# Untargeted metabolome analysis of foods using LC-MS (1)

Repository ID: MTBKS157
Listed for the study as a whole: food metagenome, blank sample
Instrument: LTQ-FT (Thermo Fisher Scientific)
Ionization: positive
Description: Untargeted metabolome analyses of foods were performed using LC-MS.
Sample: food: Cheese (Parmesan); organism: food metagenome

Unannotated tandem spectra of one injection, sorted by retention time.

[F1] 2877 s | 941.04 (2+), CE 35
730.39 190
731.03 115
817.23 118
826.03 696
873.92 132
882.71 999
898.73 168
1094.67 202
1139.67 143
1151.73 616
1264.86 150
1440.78 435
1460.90 274
1868.18 140

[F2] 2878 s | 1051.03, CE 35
718.49 164
787.29 223
827.69 631
855.07 193
914.01 175
929.26 545
964.78 980
975.82 243
997.01 999
1007.06 446
1024.13 135
1024.96 382
1032.99 375
1034.92 324

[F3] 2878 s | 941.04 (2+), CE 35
730.46 126
731.35 162
795.74 96
826.22 549
882.78 999
1094.79 111
1139.71 77
1151.77 285
1152.75 152
1264.84 115
1440.83 271
1441.85 119
1460.96 155
1462.05 79

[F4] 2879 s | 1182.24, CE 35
530.53 674
809.40 616
820.53 603
825.68 783
928.66 999
963.60 404
999.01 578
1035.70 465
1040.98 548
1109.39 430
1110.00 473
1123.88 596
1139.69 650
1157.24 437

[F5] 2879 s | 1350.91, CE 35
898.66 66
1014.06 53
1094.75 70
1151.82 137
1189.04 66
1237.70 63
1238.31 75
1287.11 68
1289.17 92
1295.18 89
1310.56 98
1317.55 433
1318.27 70
1331.97 999

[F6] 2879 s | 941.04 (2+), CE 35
730.64 290
731.54 96
826.22 567
882.81 999
898.62 100
1094.75 166
1139.70 117
1151.80 356
1152.82 168
1264.89 118
1440.87 241
1441.78 155
1460.96 189
1461.98 104

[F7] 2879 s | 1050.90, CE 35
322.55 697
639.48 398
683.79 309
723.51 405
844.61 370
862.44 536
901.56 240
921.41 347
951.92 357
982.88 441
983.69 289
1015.97 370
1033.67 999
1038.34 923

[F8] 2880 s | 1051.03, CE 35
339.39 277
517.90 308
653.75 359
669.82 431
672.41 245
724.41 440
827.30 370
862.04 543
933.62 307
999.68 394
1010.00 810
1015.13 291
1024.84 999
1033.49 472

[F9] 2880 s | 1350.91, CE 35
1014.05 267
1022.28 59
1094.80 60
1151.73 216
1238.38 135
1287.58 102
1291.88 137
1294.95 140
1310.39 275
1314.80 84
1317.56 243
1318.82 102
1331.95 999
1333.01 66

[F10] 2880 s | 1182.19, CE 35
530.60 533
606.49 999
677.36 532
689.30 764
776.41 721
807.58 533
825.40 776
826.43 676
827.85 928
928.79 671
1027.70 673
1096.49 606
1105.20 673
1155.22 718

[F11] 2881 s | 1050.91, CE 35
544.58 180
556.64 143
625.43 449
670.31 155
729.95 776
792.65 139
827.29 168
855.04 202
862.51 178
874.22 279
932.47 229
992.84 999
1013.57 240
1025.85 560

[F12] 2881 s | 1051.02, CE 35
304.97 229
335.44 826
696.64 262
710.56 314
843.45 881
856.43 236
918.41 320
919.30 436
939.56 285
944.83 403
961.49 566
1023.62 999
1032.75 413
1034.48 914
